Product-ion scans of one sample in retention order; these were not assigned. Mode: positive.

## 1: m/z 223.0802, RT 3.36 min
62.9389:38 84.9186:36 97.0040:38 100.0002:38 140.9595:48 158.9704:48 176.9810:620 181.9860:45 194.9911:92 199.9969:570 223.0800:999

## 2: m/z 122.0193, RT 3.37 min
60.9868:29 62.9827:10 78.9971:80 80.9927:27 97.0078:296 99.0035:118 104.0085:38 120.0239:10 122.0194:999

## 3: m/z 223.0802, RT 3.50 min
55.0457:29 56.9546:31 176.9808:223 199.9965:190 223.0802:999

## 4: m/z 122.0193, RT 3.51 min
60.9867:34 78.9972:84 80.9927:31 97.0078:298 99.0034:112 104.0088:46 122.0194:999

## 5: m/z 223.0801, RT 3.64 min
65.9789:55 90.9773:58 176.9807:863 181.9868:77 194.9917:120 198.0275:67 199.9968:999 223.0808:990

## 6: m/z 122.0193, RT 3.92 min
60.9868:34 78.9972:86 80.9927:27 97.0078:301 99.0035:114 104.0086:40 120.0239:9 122.0195:999

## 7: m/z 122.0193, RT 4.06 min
60.9868:34 78.9972:82 79.0180:10 80.9927:26 97.0078:311 99.0035:119 104.0087:32 122.0194:999

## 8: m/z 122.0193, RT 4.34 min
56.9652:19 60.9869:20 78.9972:68 79.0181:24 80.9930:19 88.0232:17 97.0078:330 99.0034:123 104.0087:30 120.0236:7 122.0194:999

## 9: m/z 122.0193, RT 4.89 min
56.9653:60 58.9608:7 60.9868:30 70.0130:17 78.9972:73 79.0180:66 80.9927:27 88.0232:25 97.0078:326 99.0034:115 104.0083:32 122.0194:999

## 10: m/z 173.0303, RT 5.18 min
80.9932:87 99.0035:389 99.1056:62 122.0192:905 132.0037:286 150.0139:999 156.0326:52

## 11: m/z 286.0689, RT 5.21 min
59.9168:48 67.0021:56 70.0294:49 90.0672:57 245.0418:80 261.0585:469 263.0531:999 286.0701:131

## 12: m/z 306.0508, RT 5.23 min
56.9652:164 82.8842:24 84.9599:196 88.9665:23 158.0123:28 171.1376:32 178.8002:30 211.0181:27 212.0347:28 219.0200:59 237.0293:139 255.0403:431 265.0240:348 273.0509:266 283.0355:999 301.0458:165

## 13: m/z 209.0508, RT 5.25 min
56.9652:392 84.9598:310 138.0663:245 181.0721:999

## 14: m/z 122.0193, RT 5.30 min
56.9652:108 60.9868:24 70.0127:40 78.9971:66 79.0180:215 80.9927:34 88.0233:80 97.0078:338 99.0034:122 104.0085:33 120.0238:7 122.0194:999

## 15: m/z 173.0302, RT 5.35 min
56.0452:33 62.9819:34 80.9930:58 99.0033:240 104.0089:73 122.0194:615 132.0037:233 150.0145:999

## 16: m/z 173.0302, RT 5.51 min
67.0522:42 99.0033:340 104.0087:55 113.9645:40 122.0194:819 132.0036:221 150.0144:999

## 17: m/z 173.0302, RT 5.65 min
78.9970:31 80.9930:49 97.0078:79 99.0034:307 100.1120:28 104.0089:50 113.0792:55 122.0194:738 126.9982:34 132.0036:195 150.0144:999

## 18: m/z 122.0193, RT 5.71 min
56.9652:143 58.9608:19 60.9869:21 70.0127:45 78.9972:76 79.0180:196 80.9930:32 84.9598:10 88.0233:73 97.0078:344 99.0034:125 104.0087:34 120.0239:12 122.0194:999

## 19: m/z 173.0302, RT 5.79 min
80.9929:45 97.0078:70 99.0034:323 104.0088:49 122.0194:773 126.9984:33 132.0036:192 149.9796:28 150.0143:999

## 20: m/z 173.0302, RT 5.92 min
80.9930:46 97.0077:75 99.0034:326 100.1120:30 104.0086:61 122.0194:771 126.9987:27 132.0037:198 148.9770:32 149.9789:35 150.0143:999

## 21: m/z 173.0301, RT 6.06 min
80.9929:52 97.0078:86 99.0034:303 104.0085:68 122.0194:740 126.9983:37 132.0036:204 149.9799:35 150.0143:999

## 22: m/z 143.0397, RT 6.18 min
56.9652:296 60.9580:34 60.9868:39 61.0075:33 70.0128:296 72.0809:27 78.9971:113 79.0180:999 85.0763:44 88.0233:417 97.0079:185 100.1121:25 102.0131:47 102.0223:30 114.1153:214 120.0238:637 127.1686:20

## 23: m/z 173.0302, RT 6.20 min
80.9929:39 97.0077:51 99.0034:318 104.0090:35 122.0194:767 132.0039:211 149.9799:30 150.0144:999

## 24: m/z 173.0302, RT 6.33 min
80.9928:40 97.0077:73 99.0034:290 100.1122:30 104.0088:49 122.0194:714 126.9983:28 132.0036:219 148.9769:28 150.0143:999

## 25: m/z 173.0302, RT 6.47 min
80.9929:48 97.0080:69 99.0034:318 104.0087:50 122.0194:819 126.9983:41 132.0036:234 148.9769:38 149.9803:37 150.0143:999

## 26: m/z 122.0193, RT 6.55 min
56.9652:189 58.9609:7 60.9868:25 70.0127:52 78.9972:82 79.0181:316 80.9929:30 84.9601:9 88.0233:121 97.0078:342 99.0034:129 104.0089:28 120.0241:10 122.0194:999

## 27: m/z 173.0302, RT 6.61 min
80.9929:45 97.0077:59 99.0035:307 104.0088:61 122.0194:770 126.9987:30 132.0038:212 150.0143:999 173.0300:29

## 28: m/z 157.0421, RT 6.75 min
56.9652:51 92.0577:74 119.0687:458 120.0765:999 157.0424:870

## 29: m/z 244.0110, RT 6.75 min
120.0763:178 144.9694:39 156.0388:160 157.0422:371 165.8478:48 203.0478:213 244.0115:999

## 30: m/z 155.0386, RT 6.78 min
72.9373:117 90.9480:29 92.0577:58 113.9637:106 119.0686:453 120.0765:999 131.9739:24

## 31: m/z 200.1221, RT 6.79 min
91.0544:24 118.0653:126 119.0731:256 137.0158:38 141.0102:36 154.0419:999 165.0106:39 183.0207:36

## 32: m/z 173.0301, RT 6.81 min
80.9928:45 97.0079:57 99.0034:312 100.1122:33 104.0085:61 122.0194:733 126.9985:38 132.0036:214 149.9790:42 150.0143:999 173.0300:36

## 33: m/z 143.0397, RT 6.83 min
55.0823:23 56.9652:350 60.9581:36 60.9868:53 61.0077:32 62.0543:29 70.0127:271 78.9970:125 79.0180:999 85.0764:34 86.0530:32 88.0232:445 97.0077:170 100.1125:36 102.0132:36 114.1154:155 120.0237:598

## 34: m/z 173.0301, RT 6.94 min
80.9929:45 97.0079:90 99.0034:315 104.0091:25 122.0193:661 132.0036:198 150.0142:999 173.0300:27

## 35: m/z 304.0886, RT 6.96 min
58.0816:31 208.8895:32 235.0677:48 253.0779:420 263.0360:35 263.0609:114 271.0890:303 281.0729:999 299.0834:302

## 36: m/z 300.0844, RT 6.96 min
84.9596:30 124.0149:38 147.0314:37 149.0821:21 202.0366:179 218.0525:69 220.0471:64 257.0619:91 277.0689:999 300.0842:262

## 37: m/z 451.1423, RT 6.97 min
122.0707:29 186.0609:33 200.0234:21 200.0409:81 218.0522:25 239.0513:39 257.0623:592 275.0732:259 290.7875:17 451.1426:999

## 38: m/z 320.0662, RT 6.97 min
56.9652:124 84.9598:999 102.9705:74 279.0402:189 297.0506:882 311.1001:62 315.0611:260

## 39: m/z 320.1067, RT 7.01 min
56.9651:149 84.9598:999 102.9706:34 108.9624:20 182.9102:22 232.0703:23 238.7274:23 279.0408:152 297.0511:829 311.1010:49 315.0611:168 320.1059:89

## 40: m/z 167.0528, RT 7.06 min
56.9652:99 84.9598:999 92.9861:23 102.9704:132 111.0554:22 120.9809:26 125.9868:29 135.0320:25 143.9970:24 144.0371:28

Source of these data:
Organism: Camellia sinensis
Instrument: Thermo Q-Exactive Focus
Run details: factory: Yunnan Xiaguan Tea Factory Tuocha (Group) Co. Ltd; material: dark tea leaves; treatment: Pu-erh tea; time: 1 years storage
Data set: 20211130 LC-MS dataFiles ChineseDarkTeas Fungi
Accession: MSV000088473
